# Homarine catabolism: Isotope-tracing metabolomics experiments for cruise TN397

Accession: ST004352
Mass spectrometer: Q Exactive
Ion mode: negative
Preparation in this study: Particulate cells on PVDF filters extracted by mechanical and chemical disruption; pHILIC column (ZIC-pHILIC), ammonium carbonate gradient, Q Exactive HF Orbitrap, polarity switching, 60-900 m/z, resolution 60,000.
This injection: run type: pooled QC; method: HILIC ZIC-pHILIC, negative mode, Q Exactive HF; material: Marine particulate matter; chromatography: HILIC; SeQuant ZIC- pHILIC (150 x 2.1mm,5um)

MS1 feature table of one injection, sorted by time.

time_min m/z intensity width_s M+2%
1.91 188.093 1.2e5 16 -
1.91 135.030 1.1e5 7 -
1.91 80.024 1.1e5 8 -
1.91 188.057 1.1e5 17 -
1.91 203.093 1.1e5 15 -
1.91 93.045 1.1e5 9 -
1.91 93.020 1.1e5 5 -
1.91 150.030 1.0e5 18 -
1.91 119.035 1.0e5 12 -
1.91 201.089 9.9e4 16 -
1.91 125.071 9.8e4 12 -
1.91 187.073 9.8e4 17 -
1.91 204.089 9.8e4 16 -
1.91 115.050 9.7e4 9 -
1.91 169.050 9.2e4 16 -
1.91 146.046 8.7e4 22 -
1.91 139.062 8.7e4 6 -
1.91 199.073 8.5e4 22 -
1.91 178.073 8.4e4 6 -
1.91 72.992 7.8e4 19 -
1.91 164.057 7.3e4 8 -
1.91 143.035 6.7e4 17 -
1.91 211.074 6.5e4 12 -
1.91 100.003 6.3e4 11 -
1.91 99.055 6.1e4 20 -
1.91 155.071 6.0e4 8 -
1.91 137.071 6.0e4 14 -
1.91 196.062 5.9e4 16 -
1.91 151.050 5.9e4 12 -
1.91 175.098 5.3e4 14 -
1.91 398.210 5.2e4 10 -
1.92 215.620 7.2e4 10 -
1.92 431.244 7.0e4 15 -
1.92 85.003 4.0e4 7 -
1.94 173.118 1.7e5 6 -
1.94 215.118 1.3e5 14 -
1.94 141.018 7.4e4 5 -
1.94 293.151 6.2e4 12 -
1.95 100.984 1.0e5 12 -
1.97 122.035 2.8e5 5 -
1.97 245.103 1.9e5 10 -
1.97 199.105 9.5e4 14 -
1.97 291.109 8.7e4 7 -
1.97 113.060 5.8e4 16 -
1.97 109.065 5.8e4 4 -
1.97 140.071 4.7e4 5 -
1.98 143.107 2.0e5 75 -
1.98 213.074 1.1e5 13 -
1.98 238.128 6.4e4 19 -
1.98 227.140 6.1e4 8 -
2.00 83.043 5.3e4 12 -
2.00 111.044 4.6e4 5 -
2.01 115.039 2.1e5 6 -
2.01 169.086 1.0e5 14 -
2.01 336.328 7.3e4 26 -
2.01 249.177 5.3e4 7 -
2.01 115.003 5.2e4 15 -
2.01 212.235 3.9e4 6 -
2.03 199.061 1.4e5 14 -
2.03 235.109 5.8e4 15 -
2.03 149.024 4.8e4 4 -
2.05 228.069 4.8e4 11 -
2.05 127.075 4.2e4 10 -
2.06 122.035 2.7e5 6 -
2.06 213.089 8.6e4 9 -
2.06 164.899 8.6e4 6 -
2.06 179.034 6.9e4 6 -
2.06 80.024 5.3e4 14 -
2.06 215.009 4.6e4 5 -
2.06 110.071 4.6e4 8 -
2.08 151.039 3.3e5 7 -
2.08 162.902 1.2e5 6 -
2.08 136.016 1.1e5 6 -
2.08 116.933 6.0e4 25 -
2.08 72.992 4.5e4 6 -
2.09 80.916 8.8e4 32 -
2.09 119.035 6.3e4 9 -
2.09 230.105 5.0e4 9 -
2.09 80.011 4.5e4 6 -
2.09 158.126 4.0e4 15 -
2.12 79.956 4.5e4 6 -
2.14 158.072 7.3e4 13 -
2.14 131.070 6.0e4 5 -
2.14 61.043 5.3e4 6 -
2.14 112.014 5.0e4 6 -
2.15 136.051 4.2e5 15 -
2.15 193.108 1.6e5 7 -
2.15 114.935 9.9e4 107 -
2.15 105.055 9.3e4 6 -
2.15 145.086 6.8e4 5 -
2.15 179.057 4.7e4 10 -
2.15 189.089 4.4e4 7 -
2.17 156.996 1.3e5 6 -
2.17 141.055 5.8e4 14 -
2.17 110.024 5.5e4 14 -
2.17 112.051 5.1e4 11 -
2.17 226.988 4.3e4 8 -
2.18 201.124 2.5e5 11 -
2.18 140.046 7.1e4 15 -
2.18 61.006 6.2e4 10 -
2.18 201.089 6.0e4 5 -
2.18 99.055 5.0e4 9 -
2.18 124.046 4.0e4 13 -
2.21 150.001 3.0e5 7 -
2.21 152.985 9.6e4 5 -
2.21 158.082 6.1e4 14 -
2.23 93.018 3.6e5 5 -
2.23 283.119 1.4e5 8 -
2.23 91.956 1.4e5 5 -
2.23 61.036 7.2e4 16 -
2.24 93.033 3.9e5 90 -
2.24 98.966 3.7e5 29 -
2.24 138.066 2.2e5 9 -
2.24 159.102 1.3e5 6 -
2.24 97.028 9.5e4 8 -
2.24 124.990 6.8e4 6 -
2.24 115.004 4.4e4 14 -
2.24 107.049 3.9e4 7 -
2.24 147.030 3.8e4 15 -
2.26 187.061 1.9e5 15 -
2.26 111.008 1.7e5 5 -
2.26 417.229 9.2e4 7 -
2.26 239.140 8.7e4 65 -
2.26 225.161 6.4e4 9 -
2.26 108.044 6.3e4 7 -
2.26 84.044 5.5e4 10 -
2.26 119.035 4.9e4 7 -
2.26 155.035 4.8e4 21 -
2.26 197.082 4.5e4 7 -
2.27 61.001 2.7e5 10 -
2.27 117.055 2.7e5 6 -
2.27 127.003 2.2e5 4 -
2.27 231.135 1.6e5 6 -
2.27 99.044 1.5e5 6 -
2.27 201.077 1.5e5 6 -
2.27 173.045 1.4e5 26 -
2.27 245.067 1.3e5 5 -
2.27 101.023 1.2e5 4 -
2.27 157.086 1.1e5 4 -
2.27 221.093 7.3e4 4 -
2.27 113.060 5.2e4 12 -
2.27 211.074 4.5e4 8 -
2.27 112.014 4.3e4 10 -
2.29 289.093 4.6e5 4 -
2.29 187.108 3.7e5 5 -
2.29 99.008 3.6e5 4 -
2.29 217.119 3.2e5 4 -
2.29 207.102 2.6e5 5 -
2.29 121.075 2.6e5 4 -
2.29 186.113 2.1e5 4 -
2.29 143.034 2.1e5 5 -
2.29 258.146 1.8e5 6 -
2.29 143.070 1.6e5 15 -
2.29 251.104 1.2e5 6 -
2.29 219.081 1.2e5 4 -
2.29 187.097 1.1e5 6 -
2.29 215.100 1.1e5 5 -
2.29 145.086 9.9e4 4 -
2.29 170.082 8.7e4 7 -
2.29 127.039 8.2e4 15 -
2.29 113.023 7.8e4 7 -
2.29 227.092 5.3e4 6 -
2.30 137.035 3.2e5 5 -
2.30 93.045 1.8e5 4 -
2.30 213.012 1.1e5 4 -
2.30 71.013 8.4e4 58 -
2.30 191.056 6.5e4 6 -
2.32 214.081 1.1e5 6 -
2.32 183.102 4.4e4 5 -
2.33 169.098 2.5e5 21 -
2.33 168.059 6.2e4 6 -
2.35 207.087 6.5e4 5 -
2.37 124.051 2.1e5 5 -
2.37 129.030 4.1e4 6 -
2.38 134.046 6.4e4 12 -
2.40 154.998 5.5e4 10 -
2.40 244.131 4.7e4 7 -
2.41 61.027 1.1e5 63 -
2.43 86.024 2.9e5 6 -
2.43 76.003 9.9e4 12 -
2.44 94.004 7.2e4 6 -
2.44 80.011 3.8e4 9 -
2.46 196.062 6.6e4 17 -
2.46 61.043 4.9e4 10 -
2.47 133.991 9.5e4 16 -
2.47 150.030 4.5e4 33 -
2.47 137.071 4.3e4 7 -
2.50 124.051 3.5e5 14 -
2.50 117.020 8.4e4 7 -
2.50 72.992 6.9e4 51 -
2.52 116.024 2.5e5 9 -
2.52 167.057 1.9e5 378 -
2.52 117.045 8.3e4 9 -
2.52 210.078 7.7e4 17 -
2.52 143.035 7.6e4 5 -
2.52 61.004 7.6e4 12 -
2.52 119.035 6.7e4 11 -
2.52 147.030 6.7e4 9 -
2.52 110.024 6.3e4 53 -
2.52 103.029 4.8e4 12 -
